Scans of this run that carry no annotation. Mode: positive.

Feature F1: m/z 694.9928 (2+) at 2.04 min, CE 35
875.5436 11
696.9936 20
497.5071 10
496.8264 9
438.1219 12
399.0211 11
283.2622 19
272.4741 10
265.1628 9
263.2165 8
258.0065 8
243.1493 8
237.1729 10
221.1369 16
220.4655 8
200.0933 9
195.5770 8
177.1113 27
173.4676 23
173.4586 100
161.1162 8
154.0561 7
147.6526 7
139.5404 7
136.2951 7
134.2652 8
133.0850 59
131.9321 9

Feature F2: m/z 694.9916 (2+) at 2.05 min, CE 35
1367.9062 9
1344.9476 40
1315.1140 9
872.5367 10
767.4581 9
435.9501 9
353.2155 9
341.3407 10
311.1440 8
295.1414 9
262.9440 8
258.1201 7
246.8264 8
234.1139 8
221.1376 21
206.8618 7
199.1550 7
177.1112 59
175.0963 8
173.4603 100
134.0886 6
133.0852 95

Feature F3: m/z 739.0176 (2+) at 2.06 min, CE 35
1433.9939 19
1433.0002 31
838.0372 10
643.5061 10
600.9958 9
498.9091 8
437.6842 8
300.1449 8
221.1376 21
199.6254 7
199.1242 9
181.0328 7
177.1113 36
174.6513 7
173.4625 100
155.0980 7
148.3514 7
133.0852 59
131.0698 9
128.1425 7

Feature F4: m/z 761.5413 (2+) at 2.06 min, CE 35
1478.0359 16
1477.0219 72
1288.2388 10
1230.2374 11
1080.8033 9
761.5457 37
753.5331 10
741.9756 11
561.0765 10
486.8643 9
341.3406 16
309.1895 11
279.6409 9
230.9330 9
221.1375 24
219.1214 9
191.0092 9
180.2262 8
177.1112 42
175.0961 7
174.7856 9
173.4669 31
173.4573 83
156.0657 7
145.2117 6
133.3504 6
133.0852 100

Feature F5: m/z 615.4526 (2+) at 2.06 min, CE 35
993.7415 15
798.3958 11
607.9402 12
607.4440 24
481.3025 17
341.3396 17
309.1904 11
295.6896 10
253.8936 11
253.8782 10
246.1824 10
226.1048 9
221.1382 14
216.8944 12
178.2435 9
177.1114 38
173.4597 100
134.0885 8
133.0852 98
124.0798 11
123.1482 8
120.3563 8
118.6952 7
117.0902 13

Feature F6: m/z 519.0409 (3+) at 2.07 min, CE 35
1361.6387 5
904.6844 6
828.5147 7
799.6080 4
769.5414 4
740.4598 5
679.4075 6
635.3848 8
547.3295 8
541.1021 4
483.1308 4
474.6783 4
474.3438 4
385.3672 8
353.2160 8
341.3396 9
309.1895 7
265.1634 10
243.1504 11
239.7596 4
239.1480 5
221.6391 7
221.1374 42
199.1243 19
189.4818 3
178.1150 4
177.1550 3
177.1113 50
175.0961 7
173.4661 18
173.4565 28
155.0981 4
136.6004 3
134.0885 4
133.0852 100
131.0694 5

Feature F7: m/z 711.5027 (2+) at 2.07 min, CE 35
1233.8214 17
1189.7963 29
1188.8541 11
1145.7646 11
1141.6490 11
1101.7379 11
1097.6316 16
1056.7836 10
1053.6068 18
1009.5657 12
965.5435 16
964.6028 13
921.5205 15
877.4946 16
833.4673 11
789.4391 11
714.5380 18
713.9825 23
713.5077 40
705.9681 10
704.9958 23
485.3400 8
358.3383 8
357.3334 12
313.3089 13
221.1373 17
178.1148 18
177.1112 34
173.4649 10
173.4575 10
147.3647 12
147.3558 13
147.3445 10
134.0886 25
133.0852 100
131.0696 10

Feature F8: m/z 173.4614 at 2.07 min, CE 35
173.4598 100
164.8476 8
156.2432 9
147.6706 8
130.6214 8
125.1986 8
117.8297 8
88.6688 7
81.0266 9
60.3947 7
59.3193 9
57.6757 7

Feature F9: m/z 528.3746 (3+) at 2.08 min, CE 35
1492.2974 11
784.6019 11
688.5135 9
611.9968 12
592.1089 9
265.1631 13
254.8483 10
243.1506 11
239.0460 11
221.1373 27
199.1245 22
177.1113 57
175.7745 8
173.4638 72
173.4548 18
157.7627 7
133.0852 100

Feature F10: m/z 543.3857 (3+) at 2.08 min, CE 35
1275.1068 14
936.0762 12
681.9658 11
597.0692 13
591.3541 14
472.6596 12
459.8882 12
385.3675 14
353.2138 11
300.3195 12
263.5080 11
262.7633 13
221.6392 17
221.1374 55
221.0604 11
207.6205 10
199.1241 25
177.1115 83
173.4647 100
173.4554 62
166.7288 10
163.5473 10
155.0982 20
144.6646 9
136.8407 9

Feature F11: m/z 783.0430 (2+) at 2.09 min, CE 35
1521.0409 22
410.3614 8
382.9899 7
320.1158 8
283.1743 7
233.4052 8
210.9675 7
199.1254 8
193.0495 7
177.1114 21
173.4619 100
171.4366 6
161.5047 6
133.0852 50
131.0696 5

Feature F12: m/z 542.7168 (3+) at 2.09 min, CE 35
1601.8674 11
1222.2950 11
916.4014 9
885.5169 10
700.3449 11
652.4073 11
591.3583 9
564.3533 11
522.8710 12
507.0350 10
341.3408 10
327.1991 12
314.6685 11
309.1898 13
283.1743 12
265.1642 9
242.5680 8
221.1374 56
199.1246 32
182.5727 10
177.1112 100
173.4613 58
155.0982 15
146.0928 10
140.6843 7

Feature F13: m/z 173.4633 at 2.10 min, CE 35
112.1530 94
104.0194 100
71.8793 91
54.8909 93

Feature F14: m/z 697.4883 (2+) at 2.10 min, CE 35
1201.8383 6
1113.7863 12
1112.7903 6
1092.6689 6
1069.7635 6
1068.7631 9
1049.6499 6
1025.7345 5
936.6791 8
917.5676 5
828.5126 7
811.4902 6
697.4855 13
689.4732 14
688.9775 6
667.3849 4
360.5526 4
353.2165 9
329.3041 10
309.1898 7
285.2776 13
283.1731 5
265.1631 9
251.6641 5
243.1505 6
241.2522 5
229.6517 5
221.1373 19
199.1237 10
195.1211 4
177.1112 41
173.4649 26
173.4551 15
134.0883 4
133.0852 100
131.0694 7

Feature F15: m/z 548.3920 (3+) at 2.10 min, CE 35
768.4594 8
741.4628 11
727.0178 11
680.4128 8
636.3897 8
592.3617 11
591.3558 10
453.9505 12
406.2463 8
386.3700 8
385.3673 10
354.2201 8
353.2156 14
342.3427 8
341.3403 17
309.1889 11
283.1739 13
266.1666 8
265.1633 18
243.6520 13
243.1501 14
239.1480 8
230.1519 8
222.1407 16
221.6389 27
221.1374 65
200.1265 13
199.6258 19
199.1242 36
178.1146 31
177.6130 10
177.1112 100
175.0956 16
173.4644 46
173.4547 19
155.0982 12

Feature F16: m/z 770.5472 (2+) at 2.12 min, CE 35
1497.9766 38
1474.3350 12
1350.9224 12
1261.8496 18
1092.1426 12
1041.7209 13
1009.5764 12
962.5997 11
815.1500 10
772.6100 32
772.4641 39
763.0364 12
755.5871 12
755.4387 17
506.3781 9
496.6192 9
386.3710 10
377.2127 11
353.2127 11
289.9293 10
283.1740 16
254.2317 10
230.3710 10
221.1374 16
200.9660 8
193.5096 9
177.1109 49
175.0956 11
173.4628 12
147.3903 10
147.3720 9
147.3614 15
147.3539 10
147.3435 9
134.0884 20
133.0851 100

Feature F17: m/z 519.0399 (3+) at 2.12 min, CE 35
1052.7385 4
948.7147 4
916.5615 4
899.5396 4
784.4683 4
769.5414 4
740.4567 5
696.4364 5
679.4054 4
652.4046 4
635.3842 5
591.3558 8
568.8486 4
547.3310 7
503.3054 4
397.2430 5
353.2152 8
341.3402 9
309.1889 8
283.1741 11
265.1633 7
251.6642 6
243.1499 5
239.1469 4
229.6511 6
221.1374 31
199.6262 5
199.1243 24
177.1112 59
175.0954 5
173.4664 10
173.4569 19
155.0982 8
146.0929 4
133.0852 100
131.0697 8

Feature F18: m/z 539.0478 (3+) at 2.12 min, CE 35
800.5605 11
680.4160 8
653.4139 8
592.3625 7
591.3621 8
548.3345 9
547.3328 9
397.2433 8
358.3393 8
357.3359 14
353.2165 13
327.2003 8
314.3129 13
313.3094 17
309.1901 10
283.1744 12
273.6772 9
265.1635 16
251.6637 9
243.6523 10
243.1507 12
230.1527 11
222.1411 14
221.6395 20
221.1375 46
200.1273 8
199.6261 15
199.1244 20
178.1148 25
177.6130 10
177.1114 100
173.4661 11
173.4566 18
161.1164 7
155.0984 15
134.0886 33

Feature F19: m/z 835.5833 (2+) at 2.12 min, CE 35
1630.0455 30
1437.9630 16
1393.9258 25
1361.7803 11
1349.9204 20
1273.7294 19
1229.6953 13
1185.6733 16
1173.7981 16
1141.6333 15
1097.6123 21
1053.5950 12
1025.0475 11
1009.5673 14
921.5238 14
838.5709 26
838.0762 68
837.5869 100
829.5618 12
829.0753 26
646.8419 10
606.4808 10
403.4643 10
385.3687 13
381.1920 12
341.3404 15
270.8170 11
221.1373 23
216.8943 9
204.0190 10
188.1029 10
185.4376 11
178.1147 15
177.1113 40
173.4649 29
173.4559 18

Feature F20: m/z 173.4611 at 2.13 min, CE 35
173.4591 100
139.9430 9
109.2710 9
106.7318 9
101.6154 8
97.0140 10
95.4204 10
72.8591 10
71.8135 8
71.6095 8
70.5071 10
65.4385 9
60.8634 9
55.6623 9
53.0382 10

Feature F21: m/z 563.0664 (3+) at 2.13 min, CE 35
906.6948 12
748.5374 14
547.3311 20
468.2902 16
421.8960 10
398.2465 13
386.3703 15
354.2193 12
353.2161 11
341.3417 13
303.2533 9
274.2287 9
265.1645 22
255.3881 9
243.6527 10
243.1502 14
238.1422 11
223.1539 11
221.1374 46
199.1247 25
178.1144 28
177.6128 8
177.1113 100
177.1034 14
176.5941 9
175.0962 9
173.4621 96
166.5894 10
161.1161 8
155.0985 21
151.2925 8
143.7106 8

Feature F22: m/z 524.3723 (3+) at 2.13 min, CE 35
1463.1145 13
941.3865 11
917.6366 12
742.5132 14
535.5625 12
287.9512 11
245.0127 11
177.1114 15
173.4623 100
146.4359 8
136.5147 7
133.0852 35

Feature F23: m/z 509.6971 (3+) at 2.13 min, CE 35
1199.2025 19
878.9868 17
635.3812 22
564.5760 17
507.3610 17
427.6969 21
305.9346 18
258.8744 17
257.9286 17
243.1506 25
232.0188 15
229.3095 17
225.3134 17
222.1414 18
221.1372 35
199.8540 16
199.1244 21
177.1113 53
173.4662 56
173.4566 100
166.2827 15
155.3106 15
155.0986 16
133.0851 95
130.9805 14

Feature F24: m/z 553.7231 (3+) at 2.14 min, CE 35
962.5944 9
936.5021 8
785.4926 15
769.4662 10
745.1124 8
679.4075 11
635.3823 9
511.1113 8
400.7762 9
357.3355 11
313.3088 12
310.1924 9
309.1895 9
283.6969 8
273.6769 12
265.6644 9
265.1630 10
251.0835 8
243.6516 14
243.1506 10
229.6517 9
222.1403 16
221.6396 20
221.1373 34
217.0141 7
199.6264 9
199.1243 28
195.8307 9
178.1146 25
177.6129 9
177.1112 100
173.4630 70
173.4536 16
170.8619 7
161.1163 7
144.0587 6

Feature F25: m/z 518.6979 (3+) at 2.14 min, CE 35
1048.1597 12
454.9675 11
395.0483 11
306.1364 9
297.3471 12
291.6270 9
227.6191 10
224.8173 11
209.8730 10
177.1112 18
174.1916 9
173.4611 100
172.3322 9
166.0421 9
133.4118 8
133.0852 54

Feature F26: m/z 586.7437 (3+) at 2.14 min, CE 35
1650.3258 24
1650.0729 22
858.0994 43
849.5730 18
782.2227 17
405.8963 19
353.2169 23
331.4195 18
286.6541 15
251.6625 21
243.1512 21
236.6408 17
232.9108 16
225.8531 15
221.1375 26
199.1241 44
195.5508 14
177.1113 100
173.4634 25
173.4564 20
155.0979 15
152.6682 15
147.3785 16
147.3693 21
147.3602 33
147.3513 26
147.3424 21
147.3335 13

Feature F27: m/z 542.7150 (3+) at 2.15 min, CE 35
1249.4220 27
616.8237 32
339.0907 24
329.3842 29
305.6860 24
293.1433 26
289.6989 24
227.1629 25
221.1371 65
200.4917 23
195.2621 20
191.4492 21
186.6490 23
178.8650 23
177.1113 79
175.1819 22
173.4716 20
173.4574 100
170.9534 22
143.7350 20

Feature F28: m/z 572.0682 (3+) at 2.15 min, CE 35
1258.3870 13
1136.9204 13
1047.4951 16
519.2319 12
325.0833 11
265.6658 11
260.8147 12
243.9981 13
236.5890 10
221.1385 17
177.1113 43
173.4623 100
172.0378 10
157.5541 9
156.7929 10
155.7618 9
146.5157 10

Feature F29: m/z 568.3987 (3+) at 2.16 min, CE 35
1598.6276 24
1067.2937 20
544.3922 23
339.8256 19
313.3095 24
279.6421 20
258.2981 19
243.1499 27
228.4214 20
221.1375 53
217.6378 20
202.5629 18
202.0982 20
199.1244 57
185.9421 16
180.6447 18
177.1111 76
173.4656 100
173.4559 97
152.6880 16
150.5501 15
147.8154 14
142.8838 16

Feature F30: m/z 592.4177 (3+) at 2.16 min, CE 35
1541.5685 20
1293.5132 18
1244.1919 18
1168.8822 18
747.7812 16
693.1689 19
311.1689 14
304.0316 14
256.3586 13
253.6961 14
241.9790 17
221.1382 19
188.8394 13
179.1964 12
177.1111 26
173.4650 100
173.4559 91
171.5197 14
145.2982 14

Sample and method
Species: Homo sapiens
Instrument: Obitrap ID-X Tribrid
This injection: decomposition stage: Skeletonised; clinical group: deceased body donor; material: tibial bone; time: 834 days post-mortem; method: HILIC, positive ESI, metabolomics
Study: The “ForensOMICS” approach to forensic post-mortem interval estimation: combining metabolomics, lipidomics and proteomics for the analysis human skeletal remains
